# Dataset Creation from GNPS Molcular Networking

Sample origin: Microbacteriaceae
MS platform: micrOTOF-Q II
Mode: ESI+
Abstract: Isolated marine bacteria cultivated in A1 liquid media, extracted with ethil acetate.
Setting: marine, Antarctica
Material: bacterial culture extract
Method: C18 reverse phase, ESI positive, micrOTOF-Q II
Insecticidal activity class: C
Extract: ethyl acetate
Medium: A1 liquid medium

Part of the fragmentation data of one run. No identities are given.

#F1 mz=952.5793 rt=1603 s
105.0680:100 106.0712:24 937.5523:23 936.5550:21 329.1862:18 952.5917:16 330.1928:14 133.0846:9 832.4858:8 478.2737:5 831.4756:4 251.1316:4 373.2155:4 268.1450:4 938.5520:4 331.1871:3 107.0842:3 833.4901:3 834.4883:3 121.0644:3 354.1971:3 103.0526:3 117.0858:3 477.2748:3 374.2188:2 327.1695:2 252.1410:2 728.4167:2 935.5369:2 434.2601:2 442.2795:2 355.2048:2

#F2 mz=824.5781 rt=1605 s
824.5691:100 807.5374:24 808.5373:22 401.2813:21 809.5276:15 423.3099:8 278.1583:7 349.2661:7 305.2397:7 611.4265:6 383.2817:6 366.2595:6 108.0904:5 102.0521:5 91.0069:5 693.4811:5 629.3821:5 465.3527:5 333.2807:4 262.2113:4 355.3111:4 105.0679:4 347.1487:4 431.2656:4 299.2466:4 312.1171:4 365.1006:4 383.1585:4 566.2098:4 131.0667:4 309.1859:4 453.2876:4 340.1900:4 443.2834:4 677.4934:4 686.4219:4

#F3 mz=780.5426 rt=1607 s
780.5420:100 763.5172:20 764.5159:17 765.5031:5 305.2466:4 261.2178:3 121.0640:2 485.3177:2 441.2599:2 309.1811:2 306.2481:2 133.0830:2 355.2648:1 349.2686:1 353.2179:1 763.7091:1 265.1684:1 91.0554:1 766.5146:1 579.3218:1 350.2693:1 587.4062:1 623.3525:1 123.0668:1 424.3279:1 438.3218:1 320.2123:1 328.7306:1 720.4875:1 529.3351:1 279.0757:1 135.0741:1 624.3781:1 107.1057:1 423.2982:1 675.4945:1

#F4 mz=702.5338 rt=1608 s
702.5295:100 685.5046:24 686.5120:12 683.4846:7 511.3748:7 503.3019:5 486.3067:4 315.2734:4 423.3022:4 552.4315:3 353.2417:3 684.5153:3 687.4880:3 700.4196:3 699.4172:3 327.1961:3 412.3368:3 273.2373:3 154.0825:3 371.2240:2 105.0634:2 391.2646:2 301.1416:2 397.2419:2 367.2574:2 551.4157:2 270.0311:2 674.5441:2 411.2473:2 457.2908:2 444.2936:2 459.2798:2 295.2153:2 513.3940:2 317.2702:2 309.1886:2

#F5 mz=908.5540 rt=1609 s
105.0694:100 106.0734:36 893.5284:33 892.5140:21 894.5236:15 329.1844:13 330.1927:11 478.2903:9 789.4581:8 131.0797:7 133.0810:7 479.2885:5 374.2307:5 788.4586:4 471.3405:4 121.0676:4 685.3589:4 104.0585:3 269.1244:3 787.4486:3 331.1813:3 253.1488:3 477.2685:3 398.2453:3 399.2729:3 684.4002:3 375.2043:3 552.5079:3 134.0819:3 254.1515:3 405.2500:2 569.3091:2 166.0941:2 252.1356:2 346.1662:2 270.1539:2

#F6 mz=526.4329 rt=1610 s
509.3996:100 327.1978:59 526.4324:30 510.4068:29 524.2770:21 328.2071:13 133.0822:11 524.5468:10 389.2643:9 523.2742:8 315.2857:8 466.4095:6 125.1277:6 507.3662:6 107.0894:6 117.0918:6 511.4003:5 311.2050:5 491.3235:5 316.2811:5 271.2513:5 377.3192:5 101.0610:5 289.2142:5 309.1988:4 465.1718:4 116.0584:4 283.1800:4 435.2753:4 489.2918:4 288.0650:3 321.2601:3 483.5073:3 422.3973:3 111.1146:3 277.2175:3

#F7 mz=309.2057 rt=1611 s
309.2057:100 267.1603:6 107.0823:5 272.2708:4 295.2689:4 105.0634:4 307.1776:4 275.2462:4 158.9557:4 91.0536:3 277.2830:3 238.1730:3 265.1805:2 293.9564:1 273.7382:1

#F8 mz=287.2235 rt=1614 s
269.2448:100 121.0894:34 107.0909:23 106.0779:21 124.1130:21 285.3283:19 98.0558:18 285.2237:17 105.0577:16 139.1139:14 271.2513:12 96.0848:11 252.1144:9 95.0928:9 270.2706:8

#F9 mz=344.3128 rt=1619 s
106.0863:100 344.3130:65 283.2625:61 284.2648:10 326.3091:9 95.0797:7 107.0836:4 327.3073:4 342.2593:4 328.2150:3 339.0200:3 324.1764:2 121.0910:2 307.1715:2 299.2342:2 301.1501:2

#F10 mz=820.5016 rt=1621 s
105.0680:100 820.4980:66 804.4733:38 700.4135:27 803.4677:20 699.4098:17 106.0721:13 805.4823:11 329.1860:9 595.3438:7 133.0848:6 330.1923:6 121.0600:5 596.3530:5 478.2855:5 701.4153:5 477.2831:4 103.0519:3 806.4947:3 373.2123:3 327.1821:3 131.0794:3 251.1427:3 423.3025:2

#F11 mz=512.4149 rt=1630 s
495.3879:100 327.1999:49 496.3921:28 301.2745:17 512.4147:15 133.0862:13 451.3640:8 359.1996:6 283.1734:6 499.3516:5 302.2766:4 328.2021:4 497.4028:4 291.2348:4 408.3261:3 407.3363:3 309.1885:3 363.3143:3 335.2679:3 284.1825:3 452.3546:2 257.2526:2 510.5620:2 265.1559:2

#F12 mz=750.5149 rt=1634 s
750.5111:100 291.2209:6 733.5070:4 335.2519:4 747.5488:4 657.4565:4 734.5197:3 748.5594:2 705.4799:2 600.4138:2 425.2158:2 599.4012:2 730.5175:2 746.5532:2 349.2136:2 270.0378:1 141.1062:1 292.2306:1 147.0761:1 747.4074:1 107.0510:1 426.2248:1 715.5046:1 119.0749:1 321.2397:1 121.0774:1 131.0841:1 353.2130:1 389.2603:1 511.3406:1 617.4299:1 619.4114:1 341.2021:1 423.3499:1 562.3336:1 387.2450:1

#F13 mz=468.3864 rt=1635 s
451.3605:100 283.1752:56 452.3623:30 299.2566:15 133.0841:14 301.2704:13 284.1746:6 407.3298:6 363.3064:5 291.2333:5 455.3394:5 364.3134:4 117.0869:3 468.3933:3 302.2817:3 466.3112:3 257.2453:3 408.3335:3 453.3571:3

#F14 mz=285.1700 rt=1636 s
269.2503:100 109.0944:21 270.2546:20 251.2387:11 95.0881:9 111.1189:8 159.1395:7 170.0332:7 91.0455:6 145.9332:6 271.1288:6 107.0978:6 105.0689:6 83.0813:5 268.9546:2 268.0025:2 270.0999:2 269.0621:2

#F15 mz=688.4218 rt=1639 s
105.0681:100 463.2662:86 567.3300:85 688.4187:38 568.3331:37 671.3942:28 464.2701:24 672.3943:15 359.2031:10 106.0715:9 569.3388:7 121.0627:6 103.0519:6 329.1886:6 373.2169:5 477.2746:4 465.2732:4 133.0861:3 673.4039:3 269.1553:2 478.2845:2 360.2042:2

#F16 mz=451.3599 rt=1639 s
449.2786:100 299.2550:58 433.2215:16 109.1040:12 91.0467:12 97.0673:12 311.2441:10 89.0539:10 381.3379:10 314.0283:10 414.2790:10 133.0211:9 340.2147:9 136.1268:9 356.3935:9 380.3388:9 119.0810:9 133.0810:9 325.2269:9 291.2242:9 417.3597:9 96.0347:9 277.2852:9 288.1433:8 309.2310:8 321.0985:8 400.2344:8 306.2198:8 149.0892:8 397.3268:8 129.0659:8 371.2471:8 104.9933:7 335.2430:7 432.1719:7 98.9800:7

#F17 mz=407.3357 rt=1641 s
374.2542:100 373.2545:85 405.2566:73 363.2142:68 109.1024:60 107.0914:57 355.2550:53 293.1779:52 392.3439:48 330.1442:47 266.2489:46 341.2889:46 96.0350:44 347.2367:42 268.2209:40 164.0952:38 301.1368:37 367.1927:37 389.3002:36 110.0234:33 371.2604:33 388.2894:31 91.0493:30 376.4279:27 306.0257:26 363.3168:23 391.2460:22 315.0118:21 341.7381:19 287.2521:16 335.8138:16 144.9519:12

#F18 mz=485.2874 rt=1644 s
133.0936:100 105.0691:44 91.0510:44 283.1726:33 299.2586:31 483.3212:20 467.4520:17 109.0700:17 425.2171:17 466.3764:16 104.0712:15 149.0876:14 465.3601:13 99.0389:12 103.0598:12 117.0660:11 134.0963:10 141.0936:10 258.1682:10 284.1894:10 98.9788:10 132.0437:10 389.3161:10 482.3031:9 451.2997:9 285.2460:9 307.2214:9 448.1959:9 432.3152:8 469.3687:8 287.1947:8 269.2008:8 97.0226:8 111.0704:8 355.1799:8 379.2681:7

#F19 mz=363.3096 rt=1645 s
361.2646:100 361.0908:14 281.2124:13 107.0798:13 91.0675:13 133.0855:13 319.1618:12 308.8982:12 89.0541:11 347.2825:11 116.0470:11 195.1208:10 332.1203:10 319.3925:10 345.2175:9 130.0249:9 265.1921:9 285.1226:9 274.7062:8 346.1489:8 119.0775:8 277.1452:8 302.2826:7 319.3144:7 117.1001:7 329.3192:4 348.2870:4 257.2491:4 346.2977:3 361.6540:3

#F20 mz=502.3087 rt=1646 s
133.0989:100 111.0765:26 337.1991:23 91.0495:22 105.0675:19 485.2907:19 149.0930:18 127.0711:17 109.0665:13 107.0824:8 171.0985:7 104.0610:7 319.1873:6 123.0771:6 153.0881:5 486.3046:5 125.0972:4 134.1034:4 338.1988:4 129.0838:4 359.2003:3 103.0466:3 499.4978:3 115.0395:3 147.0795:3 119.0751:3 117.0633:3 93.0691:2 499.3437:2 500.3296:2 97.0725:2 110.0776:2 189.1116:2

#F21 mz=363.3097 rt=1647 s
361.2692:100 133.0808:19 92.0570:8 328.2715:7 93.0623:7 119.0831:7 113.1302:6 195.1118:6 325.1978:6 327.1928:6 344.2307:6 345.1737:6 320.9937:5 273.1335:5 319.0932:5 251.0439:5 360.4142:5 271.2556:5 359.2812:4 282.2013:3 291.1990:3 360.8552:3 361.0432:3 309.2889:3 111.1144:2 273.8940:2

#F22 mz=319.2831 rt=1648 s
89.0534:100 133.9889:95 317.1970:93 125.0817:85 264.1832:75 122.0956:63 303.2280:63 301.1933:53 279.1190:51 133.0391:17 109.0444:14

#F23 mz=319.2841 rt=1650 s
317.1020:100 151.1295:64 113.1218:53 89.0509:43 135.0791:43 109.0990:40 317.3376:31 301.1517:30 277.9227:17 88.9690:10 90.1155:10

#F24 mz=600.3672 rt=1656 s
105.0678:100 375.2145:97 271.1523:34 479.2767:29 376.2189:21 480.2770:12 297.2372:9 106.0715:7 121.0621:6 272.1567:5 583.3383:4 600.3641:4 103.0517:4 377.2209:4 329.1800:3 477.2722:2 327.1772:2

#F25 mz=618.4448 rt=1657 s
291.2302:100 601.4329:68 525.3722:64 573.3935:38 399.2442:29 602.4272:28 335.2562:24 447.2542:23 292.2296:22 574.3892:21 543.3834:18 526.3746:17 311.2558:17 273.2218:17 293.1685:14 313.2003:14 355.2034:14 107.0731:13 91.0469:13 121.0701:11 119.0830:11 301.1410:11 467.3365:10 101.0541:9 329.1779:9 333.2398:8 448.2830:8 400.2583:8 475.2820:8 323.1768:8 598.4504:7 118.0868:7 321.2344:7 287.2443:7 379.2740:7 583.4307:7

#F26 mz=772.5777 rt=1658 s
772.5694:100 765.8500:18 423.2944:14 755.5516:6 335.2515:5 361.2486:5 115.0724:5 541.3903:5 757.4866:4 756.5521:4 329.1702:4 256.2314:4 573.3286:4 389.2862:4 756.2635:3 331.2354:3 455.3188:3 502.1288:3 550.1965:3 526.3042:3 451.2581:3 459.2990:3 524.3453:3 558.3414:3 653.3036:3 668.4446:3 117.0831:3 549.1718:3 340.1227:3 489.5763:3 97.0654:3 638.2278:3 105.0791:3 291.2286:3 481.2329:3 521.3155:3

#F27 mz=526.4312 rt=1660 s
509.4037:100 327.2015:64 510.4044:26 526.4243:22 375.3014:18 357.2819:16 283.1755:15 273.2404:12 133.0822:12 335.2802:10 511.4020:10 315.2837:10 393.3154:9 328.2086:9 363.2192:6 317.2531:6 177.1043:6 465.3623:6 291.2285:5 229.2056:5 311.2140:5 119.0882:5 421.3394:5 130.0363:5 111.1125:4 524.5112:4 272.2690:4 489.3150:4 358.2830:4 376.3069:4 415.2759:4 433.3393:4 316.2877:4 109.1097:4 274.2414:4 513.3685:3

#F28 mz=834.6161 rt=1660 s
834.6193:100 635.3782:31 636.4026:18 818.5783:18 423.2982:12 465.3321:11 467.3124:11 133.0818:11 381.1794:8 191.1215:8 298.0759:7 283.1543:7 735.2948:7 279.1474:7 430.2635:7 334.1031:7 668.5248:7 700.3474:7 373.2293:7 429.2509:7 592.3777:7 312.2162:6 342.7596:6 361.2385:6 554.7795:6 376.1401:6 608.2961:6 328.2584:6 367.2778:6 507.2598:6 638.5095:6 285.2482:6 353.2070:6 777.9272:6 416.2873:5 587.3831:5

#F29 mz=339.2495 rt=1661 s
339.2518:100 337.3116:31 321.2671:25 322.2883:18 337.2171:13 300.2914:13 305.1013:13 109.1180:13 111.1339:13 337.0405:12 145.0994:10 110.0578:10 121.0651:9 323.2685:9 301.1120:9 95.0460:8 107.0770:8 320.1964:8 275.2656:7 265.2033:6 303.1768:6 319.2254:6 306.1151:6 92.0895:5 310.1808:4 336.9010:4 293.8488:3 282.2660:3 93.0571:2

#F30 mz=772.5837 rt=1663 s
772.5759:100 423.3039:19 756.5473:10 755.5356:6 309.2208:4 370.3335:4 331.2401:4 402.2770:4 405.2825:3 101.0564:3 268.2733:3 270.0185:3 538.4828:2 393.2227:2 757.5116:2 367.2690:2 389.2922:2 256.2372:2 392.3116:2 770.7102:2 301.1560:2 497.3090:2 547.2714:2 582.4100:2 768.4228:2 110.0554:2 351.3187:2 419.3077:2 109.0578:2 273.2049:2 667.3860:2 351.1806:1 365.2843:1 406.2908:1 666.9946:1 443.1179:1
